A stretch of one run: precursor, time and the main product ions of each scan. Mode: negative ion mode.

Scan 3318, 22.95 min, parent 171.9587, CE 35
[130.0400,22] [65.9946,100] [65.0130,24]

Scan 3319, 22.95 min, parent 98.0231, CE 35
[98.0232,100] [95.6030,1] [77.9682,2] [70.0280,2] [63.2525,1] [58.1273,1]

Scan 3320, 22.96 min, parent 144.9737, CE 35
[142.9827,7] [128.0913,6] [118.0394,71] [101.0593,18] [100.9839,27] [83.0489,7] [80.0101,10] [77.0131,6] [60.9915,20] [56.9943,100]

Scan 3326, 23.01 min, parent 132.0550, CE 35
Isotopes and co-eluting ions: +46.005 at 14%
[115.9191,100] [108.4289,6] [106.0396,16] [98.3036,6] [91.0287,9] [83.1437,6] [63.3589,4] [56.2710,5] [54.3276,5]

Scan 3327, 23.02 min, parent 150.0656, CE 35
[145.1113,80] [111.9723,89] [110.0226,100] [96.0417,90]

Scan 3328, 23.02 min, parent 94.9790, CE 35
[94.9791,25] [76.9685,100]

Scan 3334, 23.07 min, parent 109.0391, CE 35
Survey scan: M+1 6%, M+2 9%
[88.7820,100] [85.3291,99] [81.2120,84] [74.0109,95] [61.9205,84]

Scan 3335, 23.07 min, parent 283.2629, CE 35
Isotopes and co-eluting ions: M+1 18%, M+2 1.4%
[283.2629,100] [274.9354,1]

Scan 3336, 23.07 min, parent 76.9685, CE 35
[76.9685,100] [59.9658,1] [58.9704,1]

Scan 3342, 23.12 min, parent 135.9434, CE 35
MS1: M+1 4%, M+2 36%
[135.9435,69] [109.9404,100]

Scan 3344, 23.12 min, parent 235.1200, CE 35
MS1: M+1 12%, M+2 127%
[235.1194,100] [220.1453,21] [220.0957,6] [218.0935,20] [217.1087,6] [217.0852,5] [216.8310,2] [207.1365,6] [194.9503,6] [190.0976,2] [179.1162,5] [177.0906,28] [121.0391,8] [82.0581,2]

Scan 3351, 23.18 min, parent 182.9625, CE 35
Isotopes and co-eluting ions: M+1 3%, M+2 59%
[112.9594,100] [56.9755,6]

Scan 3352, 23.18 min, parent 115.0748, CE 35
[115.0747,100] [87.0548,6] [71.0486,14] [71.0123,17] [59.9838,19] [51.9085,4]

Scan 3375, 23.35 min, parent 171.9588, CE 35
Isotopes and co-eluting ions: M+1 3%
[118.8365,20] [115.8741,24] [104.1228,23] [70.9277,18] [65.9946,100] [59.9179,19]

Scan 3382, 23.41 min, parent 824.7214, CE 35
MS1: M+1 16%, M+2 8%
[718.7601,27] [612.7990,100] [506.8319,43] [471.3763,23] [66.0560,16]

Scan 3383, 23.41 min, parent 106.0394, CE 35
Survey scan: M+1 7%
[106.0395,100] [65.0130,17] [64.0178,9]

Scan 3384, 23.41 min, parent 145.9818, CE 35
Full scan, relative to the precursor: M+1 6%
[73.5973,92] [67.3849,97] [56.9944,100]

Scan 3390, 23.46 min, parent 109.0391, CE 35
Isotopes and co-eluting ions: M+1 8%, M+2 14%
[104.1160,100] [94.9090,88] [78.2884,87]

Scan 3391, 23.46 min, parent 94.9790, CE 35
[94.9791,51] [76.9685,100]

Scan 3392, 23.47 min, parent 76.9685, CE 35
[76.9685,100] [59.9658,1] [58.9704,1]

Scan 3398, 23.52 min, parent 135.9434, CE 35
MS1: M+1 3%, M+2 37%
[135.9435,70] [109.9405,100]

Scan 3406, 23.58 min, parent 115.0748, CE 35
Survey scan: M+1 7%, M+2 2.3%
[115.0749,100] [98.0168,8] [71.0486,20] [71.0124,20] [59.9838,19]

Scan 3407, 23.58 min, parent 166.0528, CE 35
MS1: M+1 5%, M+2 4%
[166.0528,100] [80.9636,3] [79.9558,36]

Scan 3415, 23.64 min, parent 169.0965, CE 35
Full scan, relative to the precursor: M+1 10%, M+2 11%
[169.0967,100] [158.0279,4] [142.0518,3] [125.0957,6] [89.0362,3] [73.0060,3] [71.0120,5] [59.9123,3] [51.0283,2]

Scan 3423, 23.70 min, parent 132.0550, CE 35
[115.9191,100] [100.6573,6] [97.3924,6] [85.4129,4] [72.8939,5] [68.3858,5] [68.2971,4]

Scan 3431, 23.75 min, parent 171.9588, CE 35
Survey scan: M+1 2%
[65.9945,100] [60.9898,28] [59.9933,30]

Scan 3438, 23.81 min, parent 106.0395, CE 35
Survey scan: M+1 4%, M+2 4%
[106.0394,100] [65.8249,2] [65.0129,10] [64.0177,10] [60.6495,2]

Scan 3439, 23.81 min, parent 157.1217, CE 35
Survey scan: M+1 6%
[157.1219,100] [138.9827,2] [134.9715,4] [113.0592,11] [96.9742,3] [94.9912,4] [62.9352,2] [51.9050,2]

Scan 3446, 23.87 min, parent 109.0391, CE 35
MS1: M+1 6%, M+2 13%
[92.6749,94] [84.9325,100]

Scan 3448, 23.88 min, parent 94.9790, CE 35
[94.9790,50] [76.9685,100]

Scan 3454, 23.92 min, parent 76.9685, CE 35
[76.9685,100] [59.9657,1]

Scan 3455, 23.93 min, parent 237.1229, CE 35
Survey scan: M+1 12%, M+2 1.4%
[237.1234,100] [193.1330,16] [187.8590,2] [82.9178,1]

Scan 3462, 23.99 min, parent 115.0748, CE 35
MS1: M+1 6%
[115.0747,100] [101.9523,6] [100.8773,7] [85.0410,6] [71.0488,17] [71.0123,26] [59.9838,16]

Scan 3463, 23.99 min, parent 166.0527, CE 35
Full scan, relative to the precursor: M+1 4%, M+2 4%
[166.0528,100] [80.9636,2] [79.9558,36]

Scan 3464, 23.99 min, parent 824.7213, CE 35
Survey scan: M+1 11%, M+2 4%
[718.7621,44] [708.6948,33] [673.8602,33] [612.7917,100] [604.0382,35] [602.2669,28] [506.8289,49] [455.2231,33] [380.9849,28] [348.1087,31] [318.0573,30] [182.9962,25] [166.8797,25] [154.8749,25] [99.9032,23] [83.1101,22]

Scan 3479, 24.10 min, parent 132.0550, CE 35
[121.8476,5] [115.9191,100] [105.0731,5] [84.8902,4] [51.9988,4]

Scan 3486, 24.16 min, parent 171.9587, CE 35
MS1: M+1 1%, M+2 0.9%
[138.0752,24] [79.9796,20] [67.9064,21] [65.9945,100]

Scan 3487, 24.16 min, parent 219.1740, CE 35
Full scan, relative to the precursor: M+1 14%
[219.1742,100] [131.1122,1] [111.0358,1] [65.0306,1]

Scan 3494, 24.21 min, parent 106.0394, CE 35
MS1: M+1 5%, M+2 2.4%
[106.0395,100] [65.0129,14] [64.0176,9] [53.9394,1]

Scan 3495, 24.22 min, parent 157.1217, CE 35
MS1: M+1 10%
[157.1219,100] [144.0572,2] [134.9714,6] [130.0396,3] [113.0592,14] [66.9576,2] [53.9359,2]

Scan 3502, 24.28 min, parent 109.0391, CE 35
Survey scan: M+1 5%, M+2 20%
[93.5590,90] [83.0482,100] [80.0463,94] [66.3931,97] [63.4606,80]

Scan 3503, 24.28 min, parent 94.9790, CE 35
[94.9790,50] [76.9685,100]

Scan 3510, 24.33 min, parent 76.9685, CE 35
[76.9685,100] [59.9658,1]

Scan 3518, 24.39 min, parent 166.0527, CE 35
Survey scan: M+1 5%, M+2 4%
[166.0528,100] [80.9636,3] [79.9558,34]

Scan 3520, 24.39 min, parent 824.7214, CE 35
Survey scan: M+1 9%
[718.7548,26] [612.7927,100] [508.2134,18] [506.8282,32] [135.9737,15] [84.8820,16] [70.1007,15] [64.9115,14]

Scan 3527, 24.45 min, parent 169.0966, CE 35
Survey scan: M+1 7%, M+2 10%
[169.0968,100] [141.9216,2] [128.9463,2] [82.0284,3] [71.0123,6] [51.9564,2]

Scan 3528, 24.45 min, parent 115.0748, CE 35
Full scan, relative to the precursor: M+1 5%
[115.0747,100] [101.0354,6] [71.0486,19] [71.0122,18] [59.9838,10] [59.0126,5]

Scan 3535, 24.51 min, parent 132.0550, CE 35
[115.9191,100] [108.7231,5] [100.0144,5] [99.9493,6] [91.1845,7] [90.4478,5] [74.4002,6] [70.5893,5]

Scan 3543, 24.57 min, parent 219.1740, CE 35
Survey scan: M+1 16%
[219.1741,100] [186.0147,1] [96.0214,1]

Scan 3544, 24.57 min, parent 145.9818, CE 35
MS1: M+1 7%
[124.8541,100] [88.1103,92] [79.9272,84] [61.0613,96]

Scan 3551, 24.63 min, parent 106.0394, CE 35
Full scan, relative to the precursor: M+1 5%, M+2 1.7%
[106.0394,100] [65.0130,10] [64.0177,10] [57.0356,1]

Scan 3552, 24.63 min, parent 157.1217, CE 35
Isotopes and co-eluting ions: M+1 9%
[157.1219,100] [134.9710,3] [113.0590,10] [54.0116,2] [51.0260,2]

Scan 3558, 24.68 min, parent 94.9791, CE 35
[94.9791,51] [76.9685,100]

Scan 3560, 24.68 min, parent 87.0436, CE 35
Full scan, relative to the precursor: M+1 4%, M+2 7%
[87.0436,100] [67.4329,4] [60.3361,4] [59.7506,3] [59.6915,4] [53.1708,4]

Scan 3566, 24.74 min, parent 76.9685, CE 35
[76.9685,100] [59.9658,1]

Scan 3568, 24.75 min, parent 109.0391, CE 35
[55.1414,100]

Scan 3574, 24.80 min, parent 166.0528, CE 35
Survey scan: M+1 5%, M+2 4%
[166.0527,100] [80.9636,3] [79.9557,35]

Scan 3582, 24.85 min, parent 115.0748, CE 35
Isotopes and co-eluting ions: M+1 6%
[115.0749,100] [92.9006,5] [83.1085,4] [71.0486,17] [71.0123,24] [59.9838,17]

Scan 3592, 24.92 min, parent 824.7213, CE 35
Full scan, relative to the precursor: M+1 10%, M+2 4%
[718.7556,22] [705.9893,22] [615.2681,21] [612.7955,100] [540.5890,24] [509.6808,18] [506.8278,57] [405.8501,21] [312.9156,20] [109.8439,19] [71.9817,15]

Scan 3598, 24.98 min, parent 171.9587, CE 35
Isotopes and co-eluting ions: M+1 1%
[152.4801,23] [141.6608,21] [86.4045,20] [75.5583,20] [66.8618,19] [65.9946,100] [54.3272,21]

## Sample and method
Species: Mus musculus
Instrument: Thermo Q Exactive Orbitrap
Preparation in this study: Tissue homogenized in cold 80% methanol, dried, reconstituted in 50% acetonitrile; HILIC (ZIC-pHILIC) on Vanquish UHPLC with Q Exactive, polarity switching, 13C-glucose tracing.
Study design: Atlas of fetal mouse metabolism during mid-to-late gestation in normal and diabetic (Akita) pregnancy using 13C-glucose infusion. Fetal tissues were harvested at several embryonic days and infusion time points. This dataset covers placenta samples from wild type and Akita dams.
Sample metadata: method: HILIC, polarity switching, 13C-glucose tracing; genotype: Akita (diabetic dam); material: placenta; chromatography: HILIC; SeQuant ZIC-HILIC (150 x 2.1mm,5um)
Study: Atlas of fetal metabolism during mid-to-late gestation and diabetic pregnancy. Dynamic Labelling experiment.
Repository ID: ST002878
